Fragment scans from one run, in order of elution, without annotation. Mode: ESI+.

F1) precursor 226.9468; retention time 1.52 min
95.100	4.7,
105.069	5.1,
108.984	9.1,
120.081	4.7,
126.103	9.9,
129.102	7.5,
134.094	8.7,
139.060	6.3,
140.058	5.9,
140.077	7.5,
140.144	7.5,
141.019	6.3,
158.964	100.0,
159.090	10.7,
160.964	5.9,
162.113	5.9,
170.017	18.2,
181.099	5.1

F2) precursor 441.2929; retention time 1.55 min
158.965	18.3,
226.951	18.4,
249.061	100.0,
250.063	12.1,
252.061	6.4,
441.296	41.3

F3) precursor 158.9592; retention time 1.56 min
103.053	13.8,
104.051	4.8,
105.070	6.6,
115.053	89.7,
116.050	15.1,
117.056	100.0,
118.062	7.7,
127.054	4.8,
128.048	6.1,
130.065	65.6,
131.067	10.3,
132.080	40.9,
140.048	14.1,
142.064	9.2,
143.071	5.5

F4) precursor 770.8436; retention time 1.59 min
227.080	28.7,
228.085	6.3,
249.061	100.0,
250.067	5.1,
385.038	10.2,
469.090	4.4,
475.132	18.2,
476.133	7.1,
499.190	4.7,
543.123	14.7,
544.122	8.2,
701.202	54.1,
702.211	20.4,
702.265	6.5,
703.208	5.3

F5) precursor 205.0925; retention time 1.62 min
115.053	34.7,
116.058	4.6,
117.057	24.3,
118.064	100.0,
119.068	8.3,
130.064	17.8,
132.080	23.0,
142.065	18.4,
143.072	36.4,
144.080	27.6,
146.059	66.5,
147.063	7.3,
159.092	9.8,
170.060	10.6,
188.071	10.3

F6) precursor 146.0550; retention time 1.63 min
103.053	5.5,
115.054	33.5,
116.054	8.4,
117.057	64.2,
118.063	100.0,
119.063	5.0,
127.054	5.6,
128.048	10.0,
129.060	4.8,
133.030	4.8,
140.049	4.2,
141.057	4.2,
142.062	7.9,
143.072	30.6,
144.080	42.4

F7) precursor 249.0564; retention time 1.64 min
96.960	10.9,
98.059	21.7,
103.054	11.5,
110.024	34.2,
113.105	27.0,
117.986	12.1,
120.079	49.1,
132.079	11.8,
133.038	13.4,
138.050	11.8,
141.102	16.5,
142.102	12.7,
144.077	13.4,
154.071	14.0,
154.086	14.6,
166.090	13.0,
203.089	13.0,
249.060	100.0

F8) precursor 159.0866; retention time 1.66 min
103.054	18.6,
105.041	8.5,
105.068	16.8,
106.991	6.2,
112.020	7.0,
112.957	6.6,
115.053	71.6,
117.056	81.5,
118.062	9.0,
128.049	12.4,
130.064	100.0,
132.043	9.6,
132.081	88.9,
140.049	6.4,
142.064	16.4,
143.071	12.6,
144.081	11.3,
159.089	10.7

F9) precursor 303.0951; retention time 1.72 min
105.069	5.2,
110.071	15.7,
112.039	5.2,
116.070	45.6,
119.034	10.7,
120.080	17.1,
129.101	5.7,
130.065	9.9,
136.061	100.0,
137.064	28.7,
144.079	12.2,
152.966	5.9,
156.026	5.6,
164.918	5.5,
166.086	8.1,
229.155	7.6,
229.182	5.6,
286.122	5.4

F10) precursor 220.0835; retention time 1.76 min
95.047	5.5,
103.053	28.8,
115.052	4.1,
119.049	4.4,
120.080	100.0,
121.084	9.0,
123.042	4.6,
134.096	6.3,
136.076	6.6,
161.108	4.5,
166.083	4.7,
189.070	7.3,
191.086	31.2,
192.092	14.5

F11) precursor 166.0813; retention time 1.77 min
103.053	98.3,
104.056	10.7,
105.045	5.8,
115.053	4.7,
120.080	100.0,
121.083	10.3

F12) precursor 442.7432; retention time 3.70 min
110.070	13.2,
120.080	15.2,
129.101	12.9,
183.149	52.3,
197.146	10.1,
229.156	9.4,
257.185	13.0,
279.193	8.5,
279.688	11.0,
292.202	71.2,
292.705	21.1,
306.217	9.1,
328.195	85.7,
328.696	34.5,
385.725	14.0,
434.235	16.8,
434.739	7.8,
442.748	100.0

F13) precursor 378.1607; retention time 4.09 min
120.080	21.4,
125.070	13.0,
129.101	9.5,
166.087	6.9,
167.082	5.2,
172.087	25.3,
185.092	38.5,
196.060	4.4,
198.066	13.5,
200.082	7.2,
213.087	8.3,
216.076	5.8,
243.088	100.0,
244.091	13.7,
263.139	27.6,
264.141	4.7,
301.120	7.4,
343.130	5.5

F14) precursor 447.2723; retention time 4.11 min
129.102	17.0,
156.101	4.8,
169.133	32.5,
197.128	19.1,
201.123	100.0,
202.127	10.2,
211.144	4.1,
215.101	4.2,
226.155	19.2,
229.118	16.0,
229.154	30.7,
230.158	7.0,
244.166	24.9,
245.169	7.5,
333.221	89.6,
333.722	31.8,
334.226	6.8,
447.276	23.7

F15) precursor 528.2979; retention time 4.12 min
110.059	13.2,
129.102	35.9,
156.102	11.1,
169.134	56.2,
197.128	29.0,
201.124	100.0,
226.155	24.9,
229.119	30.2,
244.165	22.2,
322.176	12.1,
352.189	13.5,
387.231	14.6,
396.238	32.6,
396.740	16.6,
405.742	22.2,
510.294	11.7,
510.799	13.6,
519.298	27.2

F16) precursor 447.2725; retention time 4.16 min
129.101	12.8,
141.102	5.5,
169.133	32.9,
170.138	4.3,
197.128	17.8,
201.123	90.9,
202.126	6.4,
226.155	23.5,
229.119	17.8,
229.154	10.3,
244.166	19.6,
324.213	4.1,
333.221	100.0,
333.724	31.6,
334.225	7.4,
447.276	29.7

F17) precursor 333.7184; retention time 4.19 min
96.044	13.4,
110.071	18.3,
116.071	12.7,
120.081	27.4,
129.101	15.8,
130.085	15.5,
136.061	100.0,
137.078	8.5,
146.059	9.3,
148.062	29.2,
156.100	8.4,
179.962	8.5,
185.164	8.8,
197.976	10.5,
201.121	13.4,
204.125	23.3,
244.167	13.5,
313.159	8.1

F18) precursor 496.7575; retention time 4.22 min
102.053	17.9,
110.070	100.0,
120.079	31.6,
129.102	38.2,
132.079	18.9,
136.074	20.3,
141.102	23.4,
156.076	25.0,
173.092	21.8,
183.148	97.8,
197.128	22.4,
202.087	33.1,
211.144	56.4,
263.139	43.9,
264.142	52.0,
326.204	24.2,
374.192	20.7,
496.763	33.1

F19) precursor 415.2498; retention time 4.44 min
110.070	13.0,
116.070	41.0,
120.080	11.9,
127.086	47.7,
129.101	24.0,
131.069	12.3,
132.081	18.9,
133.085	100.0,
134.043	11.3,
149.022	19.1,
155.080	21.6,
158.084	11.2,
159.091	15.3,
177.113	16.2,
187.087	10.2,
201.123	9.8,
263.139	11.9,
274.117	33.3

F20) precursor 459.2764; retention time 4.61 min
98.059	20.3,
110.072	8.9,
120.081	10.3,
121.064	8.9,
126.054	23.9,
129.101	12.8,
133.085	100.0,
136.075	43.7,
177.111	23.9,
178.086	48.5,
179.091	9.8,
195.112	9.0,
229.155	11.1,
263.138	31.1,
337.176	19.6,
360.192	37.5,
361.200	8.9,
457.247	16.1

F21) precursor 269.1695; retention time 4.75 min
97.966	35.6,
103.053	26.6,
106.064	61.4,
107.072	25.9,
110.072	31.5,
116.068	20.6,
130.959	21.4,
135.091	40.5,
136.061	21.7,
144.080	23.6,
147.090	100.0,
148.102	30.3,
150.999	25.9,
166.999	25.5,
193.097	39.7,
203.154	37.8,
204.158	27.7,
249.159	84.7

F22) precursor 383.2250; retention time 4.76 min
116.070	14.7,
120.080	5.4,
129.102	100.0,
130.105	11.1,
136.974	14.8,
141.102	11.0,
152.070	6.4,
156.102	16.2,
169.133	26.3,
183.111	6.3,
197.128	10.0,
201.123	92.7,
202.126	6.9,
226.155	63.1,
227.159	12.5,
244.166	12.1,
269.174	8.6,
341.218	20.5

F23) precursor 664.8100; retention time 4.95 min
106.049	9.7,
145.060	13.1,
193.083	18.7,
256.145	16.3,
284.140	23.1,
341.160	11.7,
342.159	12.9,
398.705	10.3,
414.232	10.0,
428.191	9.9,
447.728	13.2,
533.234	58.9,
534.239	18.4,
568.779	10.0,
569.283	10.2,
612.292	17.7,
655.817	11.7,
664.816	100.0

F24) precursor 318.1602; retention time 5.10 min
101.947	17.7,
103.053	22.4,
117.057	22.4,
144.084	19.1,
145.018	24.9,
146.062	21.3,
159.091	52.7,
162.973	70.0,
169.074	17.7,
170.058	27.8,
180.981	23.5,
183.077	22.0,
220.097	28.9,
234.130	19.5,
239.200	66.8,
277.098	23.8,
315.155	100.0,
315.659	22.4

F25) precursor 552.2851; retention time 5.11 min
120.080	44.5,
169.098	10.2,
183.149	7.5,
187.107	29.6,
204.134	10.7,
215.103	38.0,
235.106	9.6,
262.119	15.1,
319.162	12.0,
326.171	11.3,
326.206	14.7,
377.145	10.6,
445.243	27.7,
445.745	9.4,
476.212	7.5,
529.298	76.8,
530.301	29.0,
552.290	100.0

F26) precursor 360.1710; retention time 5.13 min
99.043	30.2,
110.070	12.8,
120.081	19.0,
130.065	14.4,
139.052	25.0,
192.092	12.4,
199.176	15.2,
203.084	16.1,
220.088	97.0,
221.092	10.6,
222.125	10.1,
235.106	13.1,
313.120	10.1,
335.155	16.5,
357.168	21.1,
357.669	16.7,
358.162	10.6,
360.176	100.0

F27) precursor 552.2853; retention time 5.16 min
120.080	100.0,
121.083	24.3,
129.100	31.4,
183.151	28.4,
187.108	34.1,
188.071	23.4,
204.135	31.4,
205.097	29.3,
215.102	32.3,
229.152	33.8,
232.129	43.7,
235.107	37.1,
262.119	38.3,
318.178	55.4,
319.161	48.2,
326.207	44.6,
377.144	27.0,
529.298	79.6

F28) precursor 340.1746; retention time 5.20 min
110.070	1.9,
120.079	3.5,
133.085	7.1,
134.957	5.2,
138.031	1.8,
144.076	4.1,
166.090	2.6,
205.097	1.7,
220.087	1.7,
221.136	2.8,
233.067	1.6,
281.090	1.7,
315.155	2.1,
327.097	1.7,
337.170	22.5,
337.673	11.7,
338.173	2.4,
340.178	100.0

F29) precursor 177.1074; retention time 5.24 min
97.004	12.8,
101.001	100.0,
103.053	85.4,
105.070	23.9,
115.054	31.2,
116.003	11.5,
117.068	16.7,
120.080	86.8,
121.075	29.9,
125.009	21.8,
128.061	32.5,
129.069	15.0,
130.064	63.7,
131.074	15.4,
132.081	32.9,
134.955	17.9,
139.038	17.5,
155.062	12.4

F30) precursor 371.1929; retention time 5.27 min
99.043	100.0,
111.043	87.2,
120.082	73.7,
129.054	66.7,
129.102	46.8,
133.085	85.9,
140.109	35.3,
166.089	35.3,
177.111	42.9,
183.150	46.1,
188.101	35.9,
195.202	46.8,
197.946	66.7,
199.009	95.5,
206.119	42.3,
229.155	66.7,
331.177	37.2,
349.184	50.6

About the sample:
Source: Photorhabdus or Xenorhabdus
MS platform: impact
Preparation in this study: Bacterial cultures grown in two media, extracted with methanol, analysed by LC-MS/MS on a Bruker impact qTOF.
Material: bacterial culture extract
Method: Bruker impact qTOF LC-MS/MS
Extract: methanol
Project: PhotoXeno Thai screen
